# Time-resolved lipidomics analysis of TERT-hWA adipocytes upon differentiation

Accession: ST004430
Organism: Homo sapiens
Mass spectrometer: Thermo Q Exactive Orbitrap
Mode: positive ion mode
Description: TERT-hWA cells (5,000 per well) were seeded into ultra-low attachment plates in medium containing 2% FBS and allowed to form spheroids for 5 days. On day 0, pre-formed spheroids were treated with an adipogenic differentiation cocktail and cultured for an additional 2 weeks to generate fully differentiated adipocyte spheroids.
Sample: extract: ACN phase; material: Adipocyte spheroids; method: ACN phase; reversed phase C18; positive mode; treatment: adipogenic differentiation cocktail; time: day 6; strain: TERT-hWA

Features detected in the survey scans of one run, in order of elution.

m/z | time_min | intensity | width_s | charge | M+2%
336.238 | 13.63 | 4.0e4 | 97 | - | -
730.575 | 13.67 | 1.2e5 | 19 | 1 | -
326.269 | 13.67 | 4.3e4 | 115 | - | -
344.035 | 13.67 | 4.2e4 | 43 | - | -
360.311 | 13.67 | 3.7e4 | 21 | - | -
352.984 | 13.67 | 3.5e4 | 21 | - | -
431.239 | 13.72 | 3.8e4 | 27 | - | -
698.793 | 13.72 | 3.8e4 | 29 | - | -
591.497 | 13.76 | 9.8e4 | 16 | - | -
294.264 | 13.76 | 4.4e4 | 91 | - | -
260.194 | 13.76 | 4.1e4 | 72 | - | -
626.214 | 13.89 | 4.0e4 | 29 | - | -
255.121 | 13.89 | 3.7e4 | 13 | - | -
353.157 | 13.89 | 3.7e4 | 19 | - | -
328.248 | 13.94 | 4.0e4 | 45 | - | -
383.169 | 13.94 | 3.7e4 | 24 | - | -
544.893 | 14.03 | 4.4e4 | 24 | - | -
384.348 | 14.07 | 3.9e4 | 54 | - | -
406.244 | 14.07 | 3.7e4 | 16 | - | -
797.628 | 14.11 | 9.2e4 | 24 | 1 | -
792.672 | 14.11 | 6.3e4 | 21 | - | -
406.329 | 14.11 | 3.8e4 | 48 | - | -
954.757 | 14.16 | 4.6e4 | 38 | - | -
698.792 | 14.16 | 3.8e4 | 35 | - | -
341.195 | 14.16 | 3.3e4 | 35 | - | -
703.867 | 14.25 | 4.0e4 | 30 | - | -
330.264 | 14.25 | 3.7e4 | 35 | - | -
327.382 | 14.29 | 4.5e4 | 172 | - | -
277.178 | 14.29 | 4.1e4 | 24 | - | -
302.233 | 14.29 | 3.4e4 | 24 | - | -
286.275 | 14.34 | 4.0e4 | 56 | - | -
310.201 | 14.34 | 4.0e4 | 24 | - | -
279.121 | 14.34 | 3.3e4 | 24 | - | -
835.668 | 14.39 | 4.5e4 | 43 | - | -
319.285 | 14.39 | 4.3e4 | 46 | - | -
845.801 | 14.39 | 3.9e4 | 40 | - | -
702.413 | 14.43 | 4.6e4 | 27 | - | -
1032.774 | 14.43 | 4.4e4 | 102 | - | -
393.288 | 14.43 | 4.1e4 | 22 | - | -
536.879 | 14.43 | 3.9e4 | 29 | - | -
582.863 | 14.43 | 3.8e4 | 32 | - | -
271.227 | 14.47 | 4.8e4 | 189 | - | -
297.168 | 14.47 | 4.3e4 | 67 | - | -
326.254 | 14.47 | 3.8e4 | 78 | - | -
470.813 | 14.47 | 3.6e4 | 19 | - | -
420.260 | 14.52 | 5.1e4 | 225 | - | -
613.184 | 14.52 | 4.0e4 | 80 | - | -
476.905 | 14.56 | 4.2e4 | 94 | - | -
427.847 | 14.56 | 3.8e4 | 64 | - | -
255.121 | 14.56 | 3.8e4 | 35 | - | -
431.239 | 14.61 | 4.9e4 | 245 | - | -
332.006 | 14.70 | 4.1e4 | 27 | - | -
572.436 | 14.74 | 4.5e4 | 75 | - | -
346.032 | 14.74 | 4.3e4 | 83 | - | -
311.221 | 14.74 | 3.6e4 | 56 | - | -
383.169 | 14.78 | 3.5e4 | 29 | - | -
480.159 | 14.83 | 4.3e4 | 51 | - | -
765.579 | 14.83 | 4.3e4 | 64 | - | -
604.791 | 14.92 | 4.1e4 | 51 | - | -
283.176 | 14.92 | 4.0e4 | 48 | - | -
312.253 | 14.92 | 3.9e4 | 94 | - | -
296.244 | 14.96 | 4.0e4 | 27 | - | -
341.195 | 14.96 | 4.0e4 | 19 | - | -
800.306 | 15.01 | 1.0e5 | 13 | 1 | -
338.269 | 15.01 | 4.4e4 | 35 | - | -
470.247 | 15.01 | 3.9e4 | 53 | - | -
645.544 | 15.05 | 7.1e4 | 32 | - | -
694.719 | 15.05 | 6.4e4 | 22 | - | -
640.589 | 15.05 | 5.0e4 | 27 | - | -
278.132 | 15.05 | 4.1e4 | 94 | - | -
631.555 | 15.10 | 6.1e4 | 16 | - | -
488.956 | 15.10 | 3.9e4 | 16 | - | -
606.788 | 15.10 | 3.8e4 | 19 | - | -
619.528 | 15.19 | 1.1e5 | 16 | - | -
417.378 | 15.19 | 3.8e4 | 32 | - | -
845.800 | 15.23 | 4.2e4 | 24 | - | -
536.804 | 15.32 | 4.3e4 | 53 | - | -
562.521 | 15.32 | 4.1e4 | 24 | - | -
373.070 | 15.32 | 3.7e4 | 19 | - | -
801.686 | 15.41 | 5.7e4 | 40 | - | -
305.252 | 15.41 | 4.0e4 | 11 | - | -
954.757 | 15.45 | 4.1e4 | 32 | - | -
351.178 | 15.45 | 3.8e4 | 21 | - | -
665.461 | 15.45 | 3.6e4 | 53 | - | -
513.372 | 15.50 | 4.6e4 | 29 | - | -
708.820 | 15.50 | 4.1e4 | 11 | - | -
336.238 | 15.54 | 3.7e4 | 45 | - | -
397.184 | 15.59 | 4.9e4 | 176 | - | -
384.348 | 15.59 | 3.8e4 | 16 | - | -
585.478 | 15.59 | 3.7e4 | 32 | - | -
283.176 | 15.59 | 3.6e4 | 24 | - | -
271.033 | 15.63 | 7.4e4 | 868 | - | -
298.246 | 15.63 | 3.9e4 | 67 | - | -
489.877 | 15.68 | 3.8e4 | 56 | - | -
359.254 | 15.68 | 3.6e4 | 16 | - | -
439.873 | 15.68 | 3.6e4 | 64 | - | -
421.889 | 15.72 | 4.6e4 | 43 | - | -
427.847 | 15.72 | 4.5e4 | 40 | - | -
693.837 | 15.72 | 4.2e4 | 37 | - | -
479.394 | 15.72 | 3.8e4 | 13 | - | -
291.194 | 15.72 | 3.5e4 | 24 | - | -
462.147 | 15.76 | 5.9e4 | 171 | - | -
338.269 | 15.76 | 4.2e4 | 32 | - | -
830.809 | 15.90 | 4.7e4 | 150 | - | -
279.180 | 15.90 | 3.9e4 | 35 | - | -
582.863 | 15.90 | 3.8e4 | 27 | - | -
368.292 | 15.90 | 3.5e4 | 24 | - | -
672.526 | 15.94 | 3.7e4 | 19 | - | -
468.891 | 16.03 | 4.7e4 | 361 | - | -
300.114 | 16.03 | 4.5e4 | 75 | - | -
708.819 | 16.03 | 3.8e4 | 32 | - | -
393.288 | 16.08 | 4.7e4 | 21 | - | -
278.132 | 16.08 | 4.4e4 | 69 | - | -
488.956 | 16.08 | 4.0e4 | 21 | - | -
373.140 | 16.08 | 3.6e4 | 85 | - | -
353.157 | 16.12 | 4.7e4 | 112 | - | -
432.919 | 16.12 | 3.9e4 | 19 | - | -
544.893 | 16.12 | 3.4e4 | 16 | - | -
816.705 | 16.17 | 1.2e5 | 59 | - | -
604.791 | 16.17 | 4.2e4 | 35 | - | -
390.249 | 16.17 | 4.1e4 | 29 | - | -
285.243 | 16.17 | 3.9e4 | 37 | - | -
536.879 | 16.17 | 3.9e4 | 37 | - | -
420.260 | 16.21 | 5.3e4 | 353 | - | -
344.207 | 16.21 | 3.4e4 | 21 | - | -
536.804 | 16.26 | 4.6e4 | 125 | - | -
765.579 | 16.30 | 5.1e4 | 24 | - | -
284.186 | 16.30 | 4.1e4 | 32 | - | -
613.184 | 16.30 | 4.0e4 | 35 | - | -
285.169 | 16.30 | 4.0e4 | 43 | - | -
417.378 | 16.30 | 3.8e4 | 13 | - | -
954.756 | 16.34 | 4.2e4 | 66 | - | -
351.178 | 16.34 | 3.9e4 | 45 | - | -
538.164 | 16.39 | 4.6e4 | 163 | - | -
470.246 | 16.39 | 4.4e4 | 64 | - | -
301.163 | 16.39 | 3.6e4 | 53 | - | -
300.254 | 16.52 | 4.7e4 | 80 | - | -
319.285 | 16.52 | 4.3e4 | 112 | - | -
647.560 | 16.57 | 1.0e5 | 13 | - | -
427.847 | 16.57 | 4.7e4 | 58 | - | -
830.808 | 16.61 | 4.5e4 | 40 | - | -
913.788 | 16.61 | 3.9e4 | 24 | - | -
279.180 | 16.61 | 3.9e4 | 42 | - | -
538.801 | 16.61 | 3.8e4 | 18 | - | -
383.169 | 16.65 | 4.8e4 | 130 | - | -
276.120 | 16.70 | 4.3e4 | 267 | - | -
672.526 | 16.74 | 4.4e4 | 18 | - | -
276.181 | 16.74 | 4.4e4 | 195 | - | -
378.358 | 16.74 | 4.0e4 | 74 | - | -
818.782 | 16.78 | 8.2e4 | 870 | - | -
803.544 | 16.78 | 5.0e4 | 211 | - | -
432.919 | 16.78 | 4.2e4 | 26 | - | -
439.873 | 16.87 | 4.0e4 | 40 | - | -
538.147 | 16.87 | 3.9e4 | 24 | - | -
920.313 | 16.92 | 1.2e5 | 11 | 1 | 73
378.322 | 16.92 | 4.0e4 | 21 | - | -
256.155 | 16.92 | 3.4e4 | 24 | - | -
604.791 | 16.96 | 4.6e4 | 93 | - | -
328.321 | 16.96 | 3.9e4 | 21 | - | -
330.264 | 16.96 | 3.5e4 | 16 | - | -
737.574 | 17.01 | 6.3e4 | 11 | - | -
329.230 | 17.01 | 6.2e4 | 491 | - | -
544.893 | 17.01 | 4.0e4 | 35 | - | -
273.139 | 17.05 | 4.6e4 | 229 | - | -
304.212 | 17.05 | 4.4e4 | 53 | - | -
318.119 | 17.05 | 3.9e4 | 37 | - | -
342.301 | 17.05 | 3.8e4 | 21 | - | -
306.243 | 17.09 | 6.3e4 | 1120 | - | -
585.478 | 17.09 | 4.5e4 | 27 | - | -
344.186 | 17.09 | 3.7e4 | 21 | - | -
1054.299 | 17.14 | 1.4e5 | 13 | - | -
336.238 | 17.14 | 4.0e4 | 32 | - | -
555.178 | 17.14 | 3.7e4 | 27 | - | -
384.348 | 17.18 | 4.3e4 | 21 | - | -
286.274 | 17.23 | 4.7e4 | 80 | - | -
274.189 | 17.23 | 4.0e4 | 37 | - | -
448.351 | 17.23 | 3.9e4 | 45 | - | -
367.210 | 17.23 | 3.5e4 | 19 | - | -
855.829 | 17.27 | 4.3e4 | 27 | - | -
283.175 | 17.27 | 4.0e4 | 77 | - | -
563.822 | 17.27 | 4.0e4 | 16 | - | -
320.244 | 17.32 | 4.9e4 | 165 | - | -
888.767 | 17.32 | 4.6e4 | 24 | - | -
389.347 | 17.36 | 4.9e4 | 213 | - | -
341.195 | 17.36 | 4.1e4 | 101 | - | -
432.919 | 17.36 | 3.8e4 | 19 | - | -
286.165 | 17.40 | 3.8e4 | 27 | - | -
321.240 | 17.40 | 3.6e4 | 24 | - | -
409.272 | 17.45 | 5.3e4 | 589 | - | -
399.200 | 17.49 | 4.5e4 | 29 | - | -
672.527 | 17.49 | 4.0e4 | 40 | - | -
426.842 | 17.49 | 3.9e4 | 32 | - | -
429.319 | 17.54 | 5.2e4 | 224 | - | -
470.813 | 17.54 | 5.1e4 | 136 | - | -
379.253 | 17.54 | 4.4e4 | 43 | - | -
343.116 | 17.54 | 3.5e4 | 16 | - | -
489.877 | 17.58 | 4.7e4 | 101 | - | -
326.254 | 17.58 | 4.7e4 | 228 | - | -
344.186 | 17.63 | 4.9e4 | 61 | - | -
702.537 | 17.63 | 4.9e4 | 93 | - | -
